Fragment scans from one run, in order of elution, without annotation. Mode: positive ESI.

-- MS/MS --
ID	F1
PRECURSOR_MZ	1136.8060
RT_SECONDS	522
m/z	Intensity
115.1102	71
117.0889	100
132.9853	42
173.1517	78
191.1103	42
231.1982	68
304.8727	42
337.1028	44
365.1360	70
425.3109	68

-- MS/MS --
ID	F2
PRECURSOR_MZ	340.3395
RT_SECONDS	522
m/z	Intensity
105.0315	24
105.9562	14
131.0459	10
163.0744	92
184.8790	11
270.3188	12
297.2491	10
297.3039	11
302.9248	13
338.1049	100

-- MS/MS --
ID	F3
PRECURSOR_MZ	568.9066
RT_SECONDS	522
m/z	Intensity
115.1100	70
173.1512	100
174.1579	39
214.1537	31
231.1945	60
233.1719	26
269.7169	26
298.7400	56
327.7602	33
405.3198	24

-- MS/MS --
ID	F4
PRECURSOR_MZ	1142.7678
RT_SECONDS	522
m/z	Intensity
289.2265	22
301.2213	29
337.1051	43
405.1610	28
563.3849	28
582.9183	23
656.3646	29
1137.8582	75
1138.8688	100
1139.8657	79

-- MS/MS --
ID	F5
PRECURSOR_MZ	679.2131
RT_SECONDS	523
m/z	Intensity
141.1143	6
261.1031	4
269.7209	4
337.1023	61
338.1063	10
365.1342	100
366.1371	33
367.1436	9
615.4490	5
677.4536	8

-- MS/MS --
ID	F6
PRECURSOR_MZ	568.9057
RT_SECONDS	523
m/z	Intensity
115.1107	55
117.0883	30
173.1524	100
175.1302	32
231.1937	56
233.1722	33
243.1770	27
269.7191	36
272.1967	31
327.7575	26

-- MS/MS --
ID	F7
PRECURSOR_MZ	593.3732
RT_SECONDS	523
m/z	Intensity
121.1007	33
173.1551	33
227.1987	36
259.1627	38
325.2754	37
337.0993	50
365.1322	38
590.4666	46
590.8760	51
591.4620	100

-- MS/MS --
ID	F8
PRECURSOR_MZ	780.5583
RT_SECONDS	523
m/z	Intensity
115.1075	14
173.1561	14
337.1034	76
338.1088	16
365.1357	100
366.1376	21
465.3681	39
466.3635	22
583.9036	11
776.6003	11

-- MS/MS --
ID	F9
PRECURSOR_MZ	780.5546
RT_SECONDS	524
m/z	Intensity
117.0894	22
173.1500	28
337.1034	68
338.1081	22
365.1330	100
366.1336	35
465.3675	60
466.3709	35
772.0952	14
777.5978	16

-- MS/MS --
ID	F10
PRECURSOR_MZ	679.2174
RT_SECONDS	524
m/z	Intensity
141.1135	8
214.1640	4
261.1063	11
289.2350	4
337.1033	52
338.1080	14
365.1332	100
366.1393	22
367.1394	6
465.3704	4

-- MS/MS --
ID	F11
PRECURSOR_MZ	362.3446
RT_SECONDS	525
m/z	Intensity
105.0323	29
106.0363	6
106.0566	4
117.0997	4
135.1014	9
163.0733	100
164.0779	22
173.1654	4
195.0971	3
345.3355	6

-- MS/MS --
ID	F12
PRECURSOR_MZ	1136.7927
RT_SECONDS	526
m/z	Intensity
111.1153	100
117.0862	100
194.0818	85
319.1862	88
445.1227	81
464.3656	85
519.4138	81
697.5150	81
791.5853	88
1134.8408	85

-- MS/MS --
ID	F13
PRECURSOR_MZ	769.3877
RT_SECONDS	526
m/z	Intensity
115.1073	14
173.1508	23
175.1289	11
231.1880	12
241.2039	11
284.2621	11
337.1069	27
365.1321	100
366.1367	14
767.6033	11

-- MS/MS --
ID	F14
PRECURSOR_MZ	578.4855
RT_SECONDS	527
m/z	Intensity
115.1107	28
117.0902	19
173.1513	100
175.1318	14
231.1939	23
233.1726	14
243.1737	16
269.7143	23
337.1037	25
560.5013	30

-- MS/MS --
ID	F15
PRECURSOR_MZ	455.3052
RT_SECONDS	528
m/z	Intensity
109.1065	7
125.0575	11
129.0463	8
141.1109	21
141.1664	7
175.0148	100
176.0173	17
193.0214	17
316.1712	10
441.3021	8

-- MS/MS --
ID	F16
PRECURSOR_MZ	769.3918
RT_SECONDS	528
m/z	Intensity
115.0755	7
129.9853	6
173.1522	9
245.2306	7
261.2021	6
299.7363	6
337.1035	11
365.1348	100
366.1370	41
766.6591	8

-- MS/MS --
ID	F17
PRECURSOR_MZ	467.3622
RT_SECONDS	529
m/z	Intensity
141.1146	41
164.0763	31
193.1236	30
269.8619	28
271.2485	28
423.1905	28
427.2762	80
450.3531	33
464.2897	28
465.3648	100

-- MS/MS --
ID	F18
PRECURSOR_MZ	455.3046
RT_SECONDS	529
m/z	Intensity
107.0817	9
125.0598	12
151.1105	9
158.0112	9
175.0127	100
176.0170	22
193.0273	14
314.2195	9
315.1712	11
435.3792	9

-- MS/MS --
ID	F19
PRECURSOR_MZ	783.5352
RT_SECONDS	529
m/z	Intensity
115.1098	7
173.1517	12
337.1034	40
338.1055	14
365.1347	100
366.1371	25
367.1400	7
780.5947	42
781.0947	45
781.5985	19

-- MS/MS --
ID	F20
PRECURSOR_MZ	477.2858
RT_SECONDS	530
m/z	Intensity
143.1048	35
172.1122	23
177.1309	22
239.1493	33
241.1547	39
297.2156	64
337.1052	30
337.1526	100
338.1092	31
475.3638	32

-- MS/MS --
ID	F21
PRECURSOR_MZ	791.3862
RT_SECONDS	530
m/z	Intensity
159.1103	5
237.2273	5
315.0061	5
337.1032	100
338.1056	32
339.1102	8
365.1324	17
366.1327	6
721.5749	5
788.5197	5

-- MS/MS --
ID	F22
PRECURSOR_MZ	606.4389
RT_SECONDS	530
m/z	Intensity
115.1100	29
173.1556	27
299.2423	35
337.1017	49
365.1355	100
366.1355	49
597.9566	62
598.4568	64
598.9612	44
603.4875	40

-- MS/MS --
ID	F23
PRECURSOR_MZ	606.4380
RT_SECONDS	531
m/z	Intensity
117.0894	29
173.1520	52
298.7347	21
365.1344	52
597.9521	100
598.4545	54
598.9573	27
599.4541	29
600.9318	27
603.4933	27

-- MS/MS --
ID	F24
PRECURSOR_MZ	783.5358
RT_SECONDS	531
m/z	Intensity
115.1106	25
117.0889	9
173.1517	6
231.1893	6
365.1344	100
366.1365	37
455.3232	8
780.5945	62
781.0934	58
781.5969	33

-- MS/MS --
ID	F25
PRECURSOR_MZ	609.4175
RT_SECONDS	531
m/z	Intensity
117.0896	13
423.3600	39
424.3651	13
597.9575	25
598.4539	33
598.9538	18
600.4285	14
606.4664	100
606.9721	69
607.4735	35

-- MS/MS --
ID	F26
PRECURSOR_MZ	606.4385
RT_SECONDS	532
m/z	Intensity
173.1526	33
175.1316	14
233.1726	11
365.1328	24
366.1402	15
597.9552	100
598.4559	35
598.9547	35
599.4667	18
600.4330	15

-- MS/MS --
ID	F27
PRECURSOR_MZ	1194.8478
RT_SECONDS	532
m/z	Intensity
115.1131	74
175.0149	100
201.1732	64
252.0617	62
303.1537	59
337.1083	64
479.3958	64
573.4536	62
615.8199	64
618.5068	62

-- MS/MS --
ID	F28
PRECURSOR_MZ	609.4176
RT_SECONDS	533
m/z	Intensity
115.1108	20
173.1517	22
597.9543	40
598.4542	23
598.9570	14
600.4331	13
606.4667	87
606.9686	100
607.4152	37
607.4697	50

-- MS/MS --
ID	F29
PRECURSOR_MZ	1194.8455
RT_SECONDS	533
m/z	Intensity
117.0913	39
123.1129	44
173.1519	100
231.1923	97
365.1318	44
618.4218	43
654.4101	48
665.6010	41
1180.8916	43
1191.8384	43

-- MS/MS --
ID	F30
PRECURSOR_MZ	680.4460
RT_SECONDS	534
m/z	Intensity
261.1063	22
327.0735	19
337.1040	66
338.1058	18
365.1338	100
366.1370	25
383.1368	29
439.2015	19
663.4507	53
664.4549	28

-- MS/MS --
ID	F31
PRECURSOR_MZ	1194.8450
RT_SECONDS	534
m/z	Intensity
112.8912	27
115.1092	100
117.0896	63
173.1510	76
217.0832	27
231.1895	26
337.1006	53
347.2789	27
406.3248	42
663.4582	29

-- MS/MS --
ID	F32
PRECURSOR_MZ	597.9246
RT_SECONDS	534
m/z	Intensity
115.1098	68
117.0879	26
141.1122	50
173.1510	100
175.1304	25
231.1938	26
269.7156	31
327.7580	26
330.2364	27
595.4326	23

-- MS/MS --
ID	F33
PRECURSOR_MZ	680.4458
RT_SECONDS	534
m/z	Intensity
261.1078	17
327.0779	20
337.1013	33
365.1326	100
366.1376	28
383.1381	39
439.1991	23
495.2643	17
663.4485	73
664.4511	23

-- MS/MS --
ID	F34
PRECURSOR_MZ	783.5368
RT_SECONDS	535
m/z	Intensity
115.1097	8
173.1519	23
175.1352	4
365.1335	100
366.1367	28
455.3283	4
773.0849	5
780.5921	93
781.0927	77
781.5957	54

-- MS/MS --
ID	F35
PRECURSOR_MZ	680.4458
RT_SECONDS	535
m/z	Intensity
261.1056	14
327.0750	20
337.1018	47
365.1334	80
366.1366	21
383.1378	34
439.2022	22
495.2637	15
663.4500	100
664.4525	53

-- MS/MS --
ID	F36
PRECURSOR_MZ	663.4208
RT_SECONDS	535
m/z	Intensity
107.0478	18
327.0761	100
365.1346	21
383.1372	64
384.1420	32
439.1985	36
440.2081	18
441.2949	25
607.3889	53
661.4412	22

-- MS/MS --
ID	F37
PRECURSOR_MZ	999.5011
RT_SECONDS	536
m/z	Intensity
337.1033	100
338.1060	13
339.1079	4
495.2629	3
496.2617	5
663.4531	4
685.4338	15
686.4341	8
687.4374	4

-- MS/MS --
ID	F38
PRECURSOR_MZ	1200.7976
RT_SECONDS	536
m/z	Intensity
233.9250	15
443.2668	12
522.4590	17
536.5625	16
1195.8865	58
1196.9058	100
1197.8303	20
1197.9031	37
1198.8094	14
1198.9033	13

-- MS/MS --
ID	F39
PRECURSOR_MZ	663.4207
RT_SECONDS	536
m/z	Intensity
251.0458	22
327.0752	91
328.0824	24
383.1365	100
384.1421	21
439.2005	39
495.2603	20
607.3894	96
608.3990	47
609.3972	20

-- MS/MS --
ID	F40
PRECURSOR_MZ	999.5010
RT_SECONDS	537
m/z	Intensity
337.1033	100
338.1050	15
495.2641	3
664.4455	3
685.4319	21
686.4399	11
687.4473	5

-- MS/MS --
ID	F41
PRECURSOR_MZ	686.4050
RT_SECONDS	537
m/z	Intensity
185.1333	83
233.0714	83
247.1646	70
359.2554	83
409.3741	88
417.7921	90
517.3955	80
601.4695	75
665.4508	100
684.5292	92

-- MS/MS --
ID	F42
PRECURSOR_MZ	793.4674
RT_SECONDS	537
m/z	Intensity
149.1396	10
285.2858	11
307.6982	10
337.1035	100
338.1051	23
339.1062	15
365.1349	19
589.4819	10
790.6447	20
791.0623	10

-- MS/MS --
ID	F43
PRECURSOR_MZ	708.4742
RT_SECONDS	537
m/z	Intensity
327.0783	17
365.1342	100
366.1357	20
367.1465	13
383.1395	13
439.2001	26
440.2011	14
495.2624	22
663.4509	17
664.4518	14

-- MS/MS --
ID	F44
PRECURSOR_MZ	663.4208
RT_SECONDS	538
m/z	Intensity
327.0754	87
328.0783	18
383.1377	100
384.1410	30
439.2029	32
440.2043	16
551.3217	13
552.3298	15
607.3913	67
608.3906	31

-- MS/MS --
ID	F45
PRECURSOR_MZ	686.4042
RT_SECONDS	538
m/z	Intensity
233.0814	83
264.8715	61
273.2131	59
302.2162	57
365.1341	80
494.3568	74
606.4635	59
665.4557	100
666.4622	59
684.6191	98

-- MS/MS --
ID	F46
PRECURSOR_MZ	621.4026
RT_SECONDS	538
m/z	Intensity
107.9672	27
123.1130	27
261.1045	35
277.1775	36
339.2523	29
608.5195	52
617.4757	41
618.4858	62
619.4031	47
619.4683	100

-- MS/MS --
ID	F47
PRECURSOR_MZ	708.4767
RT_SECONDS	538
m/z	Intensity
327.0747	10
337.1038	10
365.1334	100
366.1361	34
383.1448	5
439.2009	12
495.2676	21
496.2541	7
663.4479	23
664.4503	11

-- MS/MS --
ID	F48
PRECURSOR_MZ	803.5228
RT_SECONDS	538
m/z	Intensity
112.0851	14
141.1128	100
142.1095	22
314.2016	10
337.0976	30
365.1303	25
495.2624	25
496.2770	15
640.5430	18
733.5074	34

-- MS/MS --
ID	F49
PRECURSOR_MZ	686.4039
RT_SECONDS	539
m/z	Intensity
117.0891	68
157.1202	51
233.0766	58
245.2525	43
293.1981	43
328.0803	46
329.0785	45
665.4645	100
666.4631	75
677.8243	45

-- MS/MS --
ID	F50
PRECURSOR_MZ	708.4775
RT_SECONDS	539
m/z	Intensity
327.0754	14
337.1021	7
365.1342	100
366.1354	43
383.1406	22
439.2020	13
440.2086	13
495.2590	9
663.4534	20
664.4585	6

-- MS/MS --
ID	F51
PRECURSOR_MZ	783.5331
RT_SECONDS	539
m/z	Intensity
115.1109	16
117.0901	9
173.1505	13
175.1317	7
365.1352	68
366.1393	15
772.0835	6
780.5952	78
781.0963	100
781.5960	54

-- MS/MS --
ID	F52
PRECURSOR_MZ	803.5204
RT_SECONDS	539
m/z	Intensity
112.0862	20
141.1126	100
142.1140	20
337.1050	29
365.1372	12
439.2068	17
495.2699	20
496.2668	14
551.3214	13
733.5005	14

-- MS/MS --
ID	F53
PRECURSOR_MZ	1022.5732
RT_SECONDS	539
m/z	Intensity
365.1342	100
366.1364	15
439.1986	18
495.2659	42
496.2668	16
551.3300	17
552.3307	8
663.4515	53
664.4601	19
685.4330	16

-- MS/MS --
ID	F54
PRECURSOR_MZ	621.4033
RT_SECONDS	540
m/z	Intensity
159.1126	45
177.1651	36
193.1195	38
269.2383	48
337.0990	100
347.2640	38
365.1362	41
378.2007	36
600.4593	49
619.4935	54

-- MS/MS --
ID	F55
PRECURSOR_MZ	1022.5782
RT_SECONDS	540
m/z	Intensity
365.1340	100
366.1401	14
439.2005	19
495.2671	35
496.2667	22
551.3266	15
663.4493	31
664.4551	17
681.4884	7
685.4397	9

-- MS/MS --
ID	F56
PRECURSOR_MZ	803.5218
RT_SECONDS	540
m/z	Intensity
112.0865	25
141.1111	100
142.1157	15
261.1074	14
337.1026	45
338.1093	14
365.1384	14
440.2003	16
495.2566	35
733.5169	17

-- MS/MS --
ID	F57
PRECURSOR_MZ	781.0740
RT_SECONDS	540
m/z	Intensity
115.1116	14
116.0823	13
117.0884	21
173.1526	17
175.1307	17
231.1957	12
365.1346	100
366.1372	17
773.0749	16
778.5260	11

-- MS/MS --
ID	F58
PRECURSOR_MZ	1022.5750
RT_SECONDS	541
m/z	Intensity
343.1466	11
365.1335	100
366.1357	13
439.2019	16
495.2655	38
496.2679	12
551.3271	27
663.4511	50
664.4526	21
685.4308	11

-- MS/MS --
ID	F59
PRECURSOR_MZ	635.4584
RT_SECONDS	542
m/z	Intensity
117.0885	54
173.1519	55
337.1023	54
395.3611	45
626.9701	100
627.0557	49
627.4738	78
627.9791	77
632.5906	43
632.9942	40

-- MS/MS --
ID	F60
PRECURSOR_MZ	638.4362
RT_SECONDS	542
m/z	Intensity
243.1771	14
325.1961	13
463.3578	13
626.9727	42
627.4787	17
627.9900	14
628.4877	16
635.4872	100
635.9903	92
636.4926	50

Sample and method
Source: Homo sapiens
Mass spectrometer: maXis
Material: skin swab
Project: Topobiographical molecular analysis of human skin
